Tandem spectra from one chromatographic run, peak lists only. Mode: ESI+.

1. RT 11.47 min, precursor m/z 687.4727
strong (>30%): 687.4723
medium (5-30%): 117.0908 351.2286 380.2483 389.2536 409.2680 438.2880 447.2931 467.3087 496.3304 505.3349 563.3787 621.4158 679.4582

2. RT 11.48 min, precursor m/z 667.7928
strong (>30%): 667.7920
medium (5-30%): 117.0908 175.1336 389.2507 409.2694 438.2889 447.2928 467.3098 505.3372 563.3795 621.4222
weak (<5%): 365.1364 496.3284 525.3523

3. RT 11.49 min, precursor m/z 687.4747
strong (>30%): 687.4742
medium (5-30%): 117.0902 380.2455 389.2505 409.2683 438.2887 447.2945 467.3124 496.3321 505.3339 525.3566 563.3784 621.4142 679.4626

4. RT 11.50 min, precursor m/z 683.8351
strong (>30%): 117.0905 175.1326 365.1381 389.2527 409.2667 438.2901 438.7888 447.2933 467.3121 496.3305 505.3373 563.3753 621.4228 679.4614

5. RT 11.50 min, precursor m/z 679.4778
strong (>30%): 337.1049 365.1369
medium (5-30%): 117.0910 366.1389 389.2541 409.2704 438.2913 447.2916 467.3119 505.3352 525.3503 563.3770 677.1265 677.4553

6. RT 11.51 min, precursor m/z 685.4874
strong (>30%): 117.0913 175.1333 380.2466 389.2531 409.2689 438.2901 447.2937 467.3100 496.3336 505.3351 525.3531 563.3786 621.4206 679.4598

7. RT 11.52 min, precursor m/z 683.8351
strong (>30%): 117.0910 175.1342 380.2486 389.2536 409.2677 438.2887 447.2920 467.3107 496.3316 505.3353 525.3526 563.3771 621.4169 679.4611

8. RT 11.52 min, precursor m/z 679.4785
strong (>30%): 337.1054 365.1367
medium (5-30%): 117.0911 175.1331 338.1098 366.1408 389.2509 438.2905 447.2937 467.3111 496.3306 505.3366 563.3801 621.4199

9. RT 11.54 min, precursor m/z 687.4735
strong (>30%): 687.4733
medium (5-30%): 117.0902 380.2472 389.2523 409.2678 438.2891 438.7924 447.2931 467.3091 496.3314 505.3345 563.3760 621.4174 679.4611

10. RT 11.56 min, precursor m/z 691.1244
strong (>30%): 687.4734 687.8079 688.1404
medium (5-30%): 505.3355 679.4630 687.1392 688.4788
weak (<5%): 232.1138 233.1117 249.0623 563.3779 597.3141 621.4206 688.8151

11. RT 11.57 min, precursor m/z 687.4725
strong (>30%): 687.4729
medium (5-30%): 117.0906 380.2470 389.2515 409.2686 438.2892 447.2933 467.3111 496.3319 505.3356 525.3541 563.3769 621.4179 679.4595

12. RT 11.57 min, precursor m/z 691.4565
strong (>30%): 687.8076 688.1414
medium (5-30%): 174.0721 203.0959 232.1129 249.0602 261.1363 307.1032 505.3321 563.3787 621.4154 679.4610 687.4750 688.4762

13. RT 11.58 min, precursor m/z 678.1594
strong (>30%): 337.1057 365.1365 447.2924
medium (5-30%): 117.0911 175.1342 366.1399 380.2455 389.2510 409.2673 438.2885 467.3081 505.3320 525.3491 563.3785

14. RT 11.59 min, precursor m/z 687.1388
strong (>30%): 687.1393
medium (5-30%): 389.2522 409.2691 438.2893 447.2928 467.3105 496.3307 505.3350 563.3770 621.4179 679.4606
weak (<5%): 117.0908 380.2466 525.3530

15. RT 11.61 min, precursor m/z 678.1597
strong (>30%): 337.1063 365.1364 438.2905 447.2936
medium (5-30%): 117.0910 366.1412 380.2487 389.2505 409.2682 467.3097 496.3317 525.3525 563.3752 621.4194

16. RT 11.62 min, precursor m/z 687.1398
strong (>30%): 687.1390
medium (5-30%): 389.2507 409.2680 438.2888 447.2938 467.3105 505.3353 563.3781 621.4171 679.4615
weak (<5%): 117.0907 380.2467 467.8124 496.3311

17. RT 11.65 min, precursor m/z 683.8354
strong (>30%): 117.0909 175.1330 380.2483 389.2519 409.2677 438.2884 447.2933 467.3099 496.3322 505.3355 525.3545 563.3771 621.4181 679.4586

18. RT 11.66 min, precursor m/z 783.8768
strong (>30%): 783.8753
medium (5-30%): 117.0901 389.2527 409.2684 438.2904 447.2890 467.3133 496.3307 505.3359 525.3508 554.3742 621.4190 679.4594 737.5002

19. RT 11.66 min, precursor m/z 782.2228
strong (>30%): 117.0914 175.1338 186.1242 380.2498 409.2658 438.2889 438.7943 447.2928 467.3115 496.3299 505.3376 525.3528 554.8705 737.4999

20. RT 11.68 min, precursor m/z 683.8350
strong (>30%): 117.0910 380.2465 389.2520 409.2678 438.2904 438.7913 447.2941 467.3106 496.3304 505.3361 525.3524 563.3778 621.4182 679.4613

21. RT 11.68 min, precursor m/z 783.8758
strong (>30%): 783.8785
medium (5-30%): 409.2695 438.2931 438.7958 447.2910 467.3132 467.8141 496.3317 496.8318 505.3316 525.3513 554.3765 621.4195 679.4592

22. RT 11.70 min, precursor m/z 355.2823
strong (>30%): 355.2841
medium (5-30%): 105.0339 115.9614
weak (<5%): 353.1968 353.2611

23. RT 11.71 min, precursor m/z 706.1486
strong (>30%): 365.1366 706.1495
medium (5-30%): 366.1397 380.2455 409.2672 438.2898 467.3011 505.3346 679.4648 686.7983 687.1378
weak (<5%): 115.0760 389.2533 563.3770

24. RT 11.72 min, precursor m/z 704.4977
strong (>30%): 365.1368
medium (5-30%): 366.1387 387.2338 438.2912 447.2946 467.3089 496.3337 505.3301 525.3526 561.3624 563.3775 621.4207 679.4653 686.8081

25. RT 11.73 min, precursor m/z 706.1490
strong (>30%): 365.1368 706.1503
medium (5-30%): 115.0755 117.0908 366.1389 380.2484 438.2931 447.2943 467.3093 503.3207 563.3760 679.4603 686.7997 687.1428

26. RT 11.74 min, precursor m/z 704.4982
strong (>30%): 365.1357
medium (5-30%): 115.0760 117.0898 175.1358 366.1392 389.2549 409.2691 438.2917 438.7932 445.2731 447.2959 496.3263 503.3197 563.3781

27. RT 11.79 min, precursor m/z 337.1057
strong (>30%): 337.1063
medium (5-30%): 115.9626 335.1833

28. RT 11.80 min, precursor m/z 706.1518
strong (>30%): 365.1369 706.1531
medium (5-30%): 117.0906 366.1390 409.2670 438.2892 447.2936 467.3118 505.3344 621.4203 679.4588
weak (<5%): 380.2484 496.3327 563.3792

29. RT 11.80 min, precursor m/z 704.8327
strong (>30%): 365.1364 438.2906
medium (5-30%): 117.0910 366.1430 380.2491 389.2520 409.2677 447.2942 467.3129 496.3314 505.3351 563.3779 621.4226 679.4582

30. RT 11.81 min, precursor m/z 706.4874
strong (>30%): 706.4867
medium (5-30%): 365.1359 366.1381 409.2682 438.2892 447.2920 467.3113 505.3359 679.4630
weak (<5%): 380.2458 389.2505 496.3290 563.3740 621.4192

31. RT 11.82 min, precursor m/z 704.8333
strong (>30%): 365.1353 438.2882 447.2923
medium (5-30%): 117.0905 380.2479 389.2515 409.2678 467.3119 496.3301 505.3363 525.3502 563.3755 621.4168 679.4586

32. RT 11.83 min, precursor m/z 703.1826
strong (>30%): 117.0909 365.1374 409.2703 438.2897 447.2925 467.3086 496.3319 505.3347 563.3747 621.4200 679.4585
medium (5-30%): 175.1338 380.2463 389.2514

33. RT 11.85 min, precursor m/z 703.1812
strong (>30%): 117.0907 175.1333 365.1365 380.2474 389.2514 409.2689 438.2880 447.2926 467.3105 496.3309 505.3374 563.3746 621.4163 679.4610

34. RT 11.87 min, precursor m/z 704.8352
strong (>30%): 117.0913 365.1363 380.2475 389.2511 409.2686 438.2880 447.2927 467.3099 496.3317 505.3340 525.3514 563.3759 621.4186 679.4623

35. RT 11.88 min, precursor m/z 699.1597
strong (>30%): 117.0906 175.1331 380.2462 389.2513 409.2680 438.2872 447.2930 467.3090 496.3315 505.3365 525.3519 563.3766 621.4212 679.4625

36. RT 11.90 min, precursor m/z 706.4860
strong (>30%): 706.4865
medium (5-30%): 365.1373 389.2511 409.2673 438.2888 447.2929 467.3104 496.3304 679.4601
weak (<5%): 380.2475 505.3347 525.3521 563.3779 621.4188

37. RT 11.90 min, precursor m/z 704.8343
strong (>30%): 117.0909 365.1367 380.2456 389.2516 409.2681 438.2894 447.2941 467.3112 496.3319 505.3343 554.3741 563.3790 621.4199 679.4617

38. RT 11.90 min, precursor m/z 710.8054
strong (>30%): 365.1370 707.1544 707.4880
medium (5-30%): 366.1406 367.1421 679.4633 706.4876 706.8221 707.5790 707.8262 708.1577 708.5847
weak (<5%): 174.0723 708.4921

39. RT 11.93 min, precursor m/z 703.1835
strong (>30%): 117.0908 365.1358 380.2474 389.2516 409.2679 438.2894 447.2930 467.3112 496.3318 505.3375 525.3530 563.3761 621.4196 679.4611

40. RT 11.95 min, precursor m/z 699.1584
strong (>30%): 117.0908 175.1337 380.2480 389.2517 409.2685 438.2897 447.2923 467.3107 496.3304 505.3359 525.3549 563.3770 621.4189 679.4579

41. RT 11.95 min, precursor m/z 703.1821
strong (>30%): 117.0910 365.1366 380.2465 389.2516 409.2685 438.2893 447.2937 467.3111 496.3310 505.3348 525.3506 563.3766 621.4200 679.4604

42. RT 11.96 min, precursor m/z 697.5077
strong (>30%): 117.0904 175.1325 380.2467 389.2527 409.2663 438.2898 438.7906 447.2952 467.3119 467.8125 496.3303 505.3377 525.3500 563.3781

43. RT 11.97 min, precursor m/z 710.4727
strong (>30%): 706.8208 707.1561
medium (5-30%): 365.1369 366.1409 706.4849 707.4895 707.8235
weak (<5%): 621.4244 679.4622 706.1569 707.0306 707.5753 708.1581 708.5833

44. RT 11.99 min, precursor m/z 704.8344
strong (>30%): 117.0910 365.1365 380.2473 389.2512 409.2673 438.2888 447.2931 467.3094 496.3307 505.3337 525.3510 563.3772 621.4182 679.4593

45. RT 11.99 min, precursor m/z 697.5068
strong (>30%): 117.0907 175.1324 380.2460 389.2503 409.2687 409.7685 438.2882 447.2931 467.3110 467.8129 496.3307 505.3356 525.3522 563.3774

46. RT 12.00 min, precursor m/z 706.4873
strong (>30%): 706.4863
medium (5-30%): 365.1369
weak (<5%): 380.2470 389.2525 409.2676 438.2877 447.2944 467.3087 496.3301 505.3362 525.3510 563.3766 621.4200 679.4595

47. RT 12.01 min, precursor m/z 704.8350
strong (>30%): 117.0905 365.1358 389.2510 409.2682 438.2895 438.7917 447.2934 467.3114 496.3311 505.3355 525.3523 563.3780 621.4185 679.4590

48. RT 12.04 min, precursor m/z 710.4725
strong (>30%): 706.8212 707.1558 707.4904
medium (5-30%): 365.1367 366.1397 706.4883 707.8247
weak (<5%): 367.1416 621.4173 679.4642 706.1544 707.5804 708.1565 708.5836

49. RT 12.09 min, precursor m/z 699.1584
strong (>30%): 117.0904 380.2467 389.2513 409.2678 438.2904 438.7913 447.2935 467.3101 496.3328 505.3364 525.3515 563.3758 621.4189 679.4612

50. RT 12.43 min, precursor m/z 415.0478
strong (>30%): 105.0326 149.0594
medium (5-30%): 150.0641 150.9842 194.9773 195.0103 212.9857 238.9995 283.0282
weak (<5%): 168.9933 220.9933 240.0027 257.0103 265.0170

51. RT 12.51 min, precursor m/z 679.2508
strong (>30%): 337.1046 365.1363
medium (5-30%): 338.1078 366.1392
weak (<5%): 149.0604 243.0975 283.0266 365.0496 367.1431 391.0857 485.0710

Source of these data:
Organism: Homo sapiens
Acquired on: maXis
Preparation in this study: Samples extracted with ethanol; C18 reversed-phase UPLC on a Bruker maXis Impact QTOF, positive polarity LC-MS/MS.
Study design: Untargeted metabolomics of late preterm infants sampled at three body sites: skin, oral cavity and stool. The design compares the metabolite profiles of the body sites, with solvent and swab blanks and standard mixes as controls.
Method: C18 RP-UPLC maXis Impact positive mode
Material: oral cavity swab
Clinical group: healthy late preterm infant
Tags: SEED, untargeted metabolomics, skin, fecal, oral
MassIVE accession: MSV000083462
